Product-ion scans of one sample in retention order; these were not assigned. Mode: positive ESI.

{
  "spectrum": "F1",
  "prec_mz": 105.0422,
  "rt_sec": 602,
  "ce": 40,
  "x": [54.0913, 56.7439, 64.0158],
  "h": [0.91, 0.83, 1.00]
}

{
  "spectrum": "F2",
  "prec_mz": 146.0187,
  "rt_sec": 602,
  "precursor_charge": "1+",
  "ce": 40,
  "x": [50.0282, 78.0963, 83.9246, 104.9923],
  "h": [0.08, 0.09, 0.10, 1.00]
}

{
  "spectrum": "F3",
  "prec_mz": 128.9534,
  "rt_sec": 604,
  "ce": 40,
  "x": [62.9819, 63.8985, 104.5653, 109.3800, 123.2727, 127.3991, 128.9534],
  "h": [0.23, 0.03, 0.03, 0.02, 0.02, 0.03, 1.00]
}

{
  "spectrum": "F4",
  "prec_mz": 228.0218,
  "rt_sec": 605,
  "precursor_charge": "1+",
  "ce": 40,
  "x": [104.9922],
  "h": [1.00]
}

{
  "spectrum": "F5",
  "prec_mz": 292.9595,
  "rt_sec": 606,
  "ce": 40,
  "x": [128.9534],
  "h": [1.00]
}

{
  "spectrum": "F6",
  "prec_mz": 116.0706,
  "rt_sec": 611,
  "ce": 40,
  "x": [70.0652, 116.0705],
  "h": [1.00, 0.31]
}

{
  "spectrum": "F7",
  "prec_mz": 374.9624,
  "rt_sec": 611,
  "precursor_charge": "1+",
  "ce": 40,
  "x": [128.9534],
  "h": [1.00]
}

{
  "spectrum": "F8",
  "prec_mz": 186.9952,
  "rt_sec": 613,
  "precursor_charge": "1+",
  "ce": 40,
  "x": [57.5803, 62.7072, 92.3547, 104.9923, 106.4934, 131.3596],
  "h": [0.04, 0.04, 0.04, 1.00, 0.05, 0.04]
}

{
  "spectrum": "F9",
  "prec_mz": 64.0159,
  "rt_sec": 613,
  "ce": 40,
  "x": [59.5766],
  "h": [1.00]
}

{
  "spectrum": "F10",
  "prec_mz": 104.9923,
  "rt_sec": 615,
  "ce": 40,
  "x": [64.7574, 75.3566, 87.4002, 88.2318, 102.3994],
  "h": [0.75, 0.87, 1.00, 0.79, 0.82]
}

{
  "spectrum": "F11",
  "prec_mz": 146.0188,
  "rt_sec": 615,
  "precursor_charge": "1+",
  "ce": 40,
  "x": [51.7621, 52.0110, 56.5088, 87.7987, 95.8071, 104.9922],
  "h": [0.10, 0.08, 0.08, 0.09, 0.10, 1.00]
}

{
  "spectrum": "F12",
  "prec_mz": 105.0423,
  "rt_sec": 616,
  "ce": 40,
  "x": [56.6028, 59.9601, 61.0662, 61.7915, 64.0160, 71.4258, 101.1792],
  "h": [0.33, 0.35, 0.37, 0.40, 1.00, 0.35, 0.44]
}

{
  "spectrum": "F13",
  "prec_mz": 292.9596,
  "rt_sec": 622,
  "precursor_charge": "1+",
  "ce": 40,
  "x": [128.9534],
  "h": [1.00]
}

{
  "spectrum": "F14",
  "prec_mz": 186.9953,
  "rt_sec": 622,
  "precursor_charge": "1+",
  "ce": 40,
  "x": [72.0808, 100.0754, 104.9922, 105.9956],
  "h": [0.44, 0.32, 1.00, 0.79]
}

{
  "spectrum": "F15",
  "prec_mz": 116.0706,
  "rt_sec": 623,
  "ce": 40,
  "x": [70.0652, 116.0705],
  "h": [1.00, 0.29]
}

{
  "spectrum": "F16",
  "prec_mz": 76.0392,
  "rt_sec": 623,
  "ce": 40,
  "x": [50.2393, 51.0571, 51.8851, 58.0653, 60.5412, 63.7258],
  "h": [0.23, 0.26, 0.32, 1.00, 0.26, 0.39]
}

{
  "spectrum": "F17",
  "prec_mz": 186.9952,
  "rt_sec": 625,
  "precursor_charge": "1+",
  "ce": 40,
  "x": [62.7903, 84.1011, 104.9923, 114.8220, 119.8597, 161.3029],
  "h": [0.03, 0.04, 1.00, 0.05, 0.04, 0.04]
}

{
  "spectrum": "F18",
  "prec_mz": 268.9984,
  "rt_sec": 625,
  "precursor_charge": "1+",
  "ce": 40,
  "x": [104.9922],
  "h": [1.00]
}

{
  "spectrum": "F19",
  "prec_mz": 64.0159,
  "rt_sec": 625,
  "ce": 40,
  "x": [59.4247],
  "h": [1.00]
}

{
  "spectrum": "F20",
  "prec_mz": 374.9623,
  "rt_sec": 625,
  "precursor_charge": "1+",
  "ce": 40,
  "x": [128.9534],
  "h": [1.00]
}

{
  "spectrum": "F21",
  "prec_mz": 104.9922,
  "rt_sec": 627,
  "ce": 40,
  "x": [56.7973, 57.7085, 64.0159, 66.0475],
  "h": [0.56, 0.54, 1.00, 0.59]
}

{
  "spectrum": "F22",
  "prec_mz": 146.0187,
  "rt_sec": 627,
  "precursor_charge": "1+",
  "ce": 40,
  "x": [60.5877, 64.5478, 65.5751, 70.8080, 71.1575, 71.8212, 73.0360, 73.4360, 99.1419, 104.7711, 104.9922, 143.2296],
  "h": [0.08, 0.08, 0.08, 0.08, 0.07, 0.08, 0.08, 0.08, 0.08, 0.09, 1.00, 0.09]
}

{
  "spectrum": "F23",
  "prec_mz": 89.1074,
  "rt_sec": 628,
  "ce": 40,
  "x": [52.3926, 56.7303, 57.6160, 64.2944, 67.6259, 69.2949, 72.0808, 77.7230, 82.1914],
  "h": [0.03, 0.03, 0.03, 0.03, 0.03, 0.03, 1.00, 0.03, 0.03]
}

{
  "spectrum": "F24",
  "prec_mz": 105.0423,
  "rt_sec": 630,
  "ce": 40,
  "x": [59.3122, 64.0158, 65.8606, 66.6350, 83.8596],
  "h": [0.47, 1.00, 0.46, 0.51, 0.56]
}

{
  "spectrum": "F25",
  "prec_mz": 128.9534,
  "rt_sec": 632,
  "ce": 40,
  "x": [62.9819, 89.0631, 91.0593, 128.9534],
  "h": [0.27, 0.04, 0.03, 1.00]
}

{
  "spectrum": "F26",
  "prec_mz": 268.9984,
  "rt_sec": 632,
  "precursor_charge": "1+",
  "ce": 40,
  "x": [104.9922, 105.9956],
  "h": [1.00, 0.49]
}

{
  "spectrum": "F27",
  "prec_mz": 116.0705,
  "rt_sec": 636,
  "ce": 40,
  "x": [70.0652, 116.0706],
  "h": [1.00, 0.30]
}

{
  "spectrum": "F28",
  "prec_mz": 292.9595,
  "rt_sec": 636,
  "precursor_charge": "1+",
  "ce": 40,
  "x": [128.9534],
  "h": [1.00]
}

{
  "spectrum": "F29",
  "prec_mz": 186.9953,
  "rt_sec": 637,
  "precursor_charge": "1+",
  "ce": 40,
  "x": [59.0795, 68.8850, 104.9922, 181.9282],
  "h": [0.05, 0.05, 1.00, 0.04]
}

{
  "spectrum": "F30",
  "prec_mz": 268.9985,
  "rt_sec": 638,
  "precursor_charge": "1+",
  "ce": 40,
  "x": [104.9923],
  "h": [1.00]
}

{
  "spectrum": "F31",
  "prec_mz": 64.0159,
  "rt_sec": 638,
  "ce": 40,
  "x": [50.0564, 57.1730],
  "h": [0.99, 1.00]
}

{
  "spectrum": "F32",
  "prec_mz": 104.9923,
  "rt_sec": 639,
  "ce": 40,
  "x": [51.5878, 60.4887, 65.9392, 70.6068, 81.1083, 89.2307, 100.2029],
  "h": [0.83, 0.87, 0.82, 0.86, 0.85, 0.90, 1.00]
}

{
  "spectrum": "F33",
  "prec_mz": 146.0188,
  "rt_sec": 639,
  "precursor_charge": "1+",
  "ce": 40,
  "x": [65.4463, 70.5830, 84.2366, 90.6350, 91.8721, 104.9923],
  "h": [0.10, 0.09, 0.10, 0.10, 0.12, 1.00]
}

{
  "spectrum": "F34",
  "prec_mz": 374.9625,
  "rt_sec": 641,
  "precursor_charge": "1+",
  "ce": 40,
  "x": [128.9534],
  "h": [1.00]
}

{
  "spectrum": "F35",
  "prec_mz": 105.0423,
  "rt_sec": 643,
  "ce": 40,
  "x": [54.5363, 55.8335, 60.4529, 64.0159, 67.2331, 71.7215, 93.3850],
  "h": [0.26, 0.29, 0.29, 1.00, 0.30, 0.27, 0.29]
}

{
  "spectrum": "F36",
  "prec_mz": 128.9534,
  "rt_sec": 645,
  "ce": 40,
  "x": [56.1608, 60.7216, 62.9819, 68.4091, 78.6301, 105.4682, 128.9534],
  "h": [0.02, 0.03, 0.23, 0.03, 0.03, 0.03, 1.00]
}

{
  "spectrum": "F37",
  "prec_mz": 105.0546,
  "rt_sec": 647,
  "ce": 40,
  "x": [54.6822, 59.6863, 64.0158, 65.0599, 92.4918],
  "h": [0.69, 0.68, 1.00, 0.71, 0.76]
}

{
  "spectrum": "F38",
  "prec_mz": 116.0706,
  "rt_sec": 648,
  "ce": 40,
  "x": [70.0652, 116.0705],
  "h": [1.00, 0.29]
}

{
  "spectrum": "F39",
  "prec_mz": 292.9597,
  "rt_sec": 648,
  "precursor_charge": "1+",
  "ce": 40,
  "x": [128.9534],
  "h": [1.00]
}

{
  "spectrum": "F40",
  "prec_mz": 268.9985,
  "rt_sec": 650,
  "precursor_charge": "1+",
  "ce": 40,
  "x": [104.9922],
  "h": [1.00]
}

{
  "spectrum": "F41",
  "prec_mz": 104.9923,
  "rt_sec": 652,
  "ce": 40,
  "x": [51.8995, 74.0735, 76.2416],
  "h": [0.83, 1.00, 0.92]
}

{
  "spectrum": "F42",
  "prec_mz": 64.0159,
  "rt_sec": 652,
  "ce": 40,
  "x": [51.7295],
  "h": [1.00]
}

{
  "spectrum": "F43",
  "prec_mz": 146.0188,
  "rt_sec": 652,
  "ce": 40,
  "x": [64.0911, 103.8506, 104.9923, 140.9221],
  "h": [0.12, 0.10, 1.00, 0.12]
}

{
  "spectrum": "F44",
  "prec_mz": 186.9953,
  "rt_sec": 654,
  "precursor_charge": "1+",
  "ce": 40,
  "x": [72.0807, 100.0756, 104.9923, 105.9957],
  "h": [0.30, 0.21, 1.00, 0.96]
}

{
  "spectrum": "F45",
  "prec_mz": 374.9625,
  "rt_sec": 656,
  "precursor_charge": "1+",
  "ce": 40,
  "x": [128.9534],
  "h": [1.00]
}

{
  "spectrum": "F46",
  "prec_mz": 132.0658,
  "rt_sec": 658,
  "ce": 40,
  "x": [69.0699, 86.0964],
  "h": [0.06, 1.00]
}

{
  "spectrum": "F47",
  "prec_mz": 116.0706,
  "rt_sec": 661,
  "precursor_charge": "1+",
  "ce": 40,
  "x": [70.0652, 116.0705],
  "h": [1.00, 0.29]
}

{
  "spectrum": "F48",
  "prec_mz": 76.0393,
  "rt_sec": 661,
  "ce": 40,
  "x": [58.0654, 63.7328],
  "h": [1.00, 0.12]
}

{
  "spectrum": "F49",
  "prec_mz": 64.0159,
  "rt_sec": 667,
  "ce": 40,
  "x": [57.5964],
  "h": [1.00]
}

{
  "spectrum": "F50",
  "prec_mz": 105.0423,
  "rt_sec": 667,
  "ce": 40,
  "x": [64.0157, 66.0419, 91.6308],
  "h": [1.00, 0.41, 0.44]
}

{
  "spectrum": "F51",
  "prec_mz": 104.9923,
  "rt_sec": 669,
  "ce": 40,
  "x": [54.8756, 59.7418, 64.0159, 77.7714, 91.8014, 97.8660],
  "h": [0.72, 0.68, 1.00, 0.78, 0.71, 0.77]
}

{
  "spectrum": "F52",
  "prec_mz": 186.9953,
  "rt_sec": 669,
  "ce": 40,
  "x": [50.9851, 61.9795, 72.9066, 91.8791, 104.9923, 128.9537, 132.0085, 140.0357, 163.1252],
  "h": [0.03, 0.03, 0.03, 0.04, 1.00, 0.05, 0.04, 0.04, 0.04]
}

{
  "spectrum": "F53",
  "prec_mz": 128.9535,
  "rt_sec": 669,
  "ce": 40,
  "x": [57.5431, 62.5367, 62.9819, 75.0932, 76.5787, 94.8447, 97.7980, 98.3223, 121.3418, 128.9534],
  "h": [0.03, 0.02, 0.20, 0.02, 0.03, 0.03, 0.03, 0.03, 0.03, 1.00]
}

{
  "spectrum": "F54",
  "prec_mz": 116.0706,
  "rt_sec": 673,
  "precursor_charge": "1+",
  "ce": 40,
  "x": [70.0652, 116.0705],
  "h": [1.00, 0.28]
}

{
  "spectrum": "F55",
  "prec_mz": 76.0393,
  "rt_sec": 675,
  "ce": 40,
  "x": [58.0654],
  "h": [1.00]
}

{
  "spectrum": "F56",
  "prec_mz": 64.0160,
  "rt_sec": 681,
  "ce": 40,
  "x": [59.6199, 61.2497, 62.5100],
  "h": [0.97, 0.99, 1.00]
}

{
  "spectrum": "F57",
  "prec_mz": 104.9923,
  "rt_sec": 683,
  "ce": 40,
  "x": [64.0157, 73.4154, 79.7907, 97.4140],
  "h": [1.00, 0.75, 0.67, 0.67]
}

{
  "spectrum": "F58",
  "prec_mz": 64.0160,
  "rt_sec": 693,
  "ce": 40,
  "x": [51.6908, 59.3609],
  "h": [1.00, 1.00]
}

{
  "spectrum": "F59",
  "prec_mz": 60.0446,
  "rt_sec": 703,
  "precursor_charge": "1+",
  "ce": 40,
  "x": [57.7647],
  "h": [1.00]
}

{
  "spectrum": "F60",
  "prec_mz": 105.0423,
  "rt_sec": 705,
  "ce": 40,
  "x": [64.0157, 87.8308],
  "h": [1.00, 0.67]
}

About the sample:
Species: Homo sapiens
Mass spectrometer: Thermo Q Exactive Plus Orbitrap
Study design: Metabolomics of myeloid cells isolated from glioblastoma patients, comparing tumor-infiltrating cells with peripheral blood cells. The study examines the creatine pathway in tumor-associated myeloid cells.
Sample: clinical group: glioblastoma; material: tumor-infiltrating myeloid cells; chromatography: HILIC; Water''s Xbridge amide (100 x 3mm, 3.5 um); treatment: Tumor
Study: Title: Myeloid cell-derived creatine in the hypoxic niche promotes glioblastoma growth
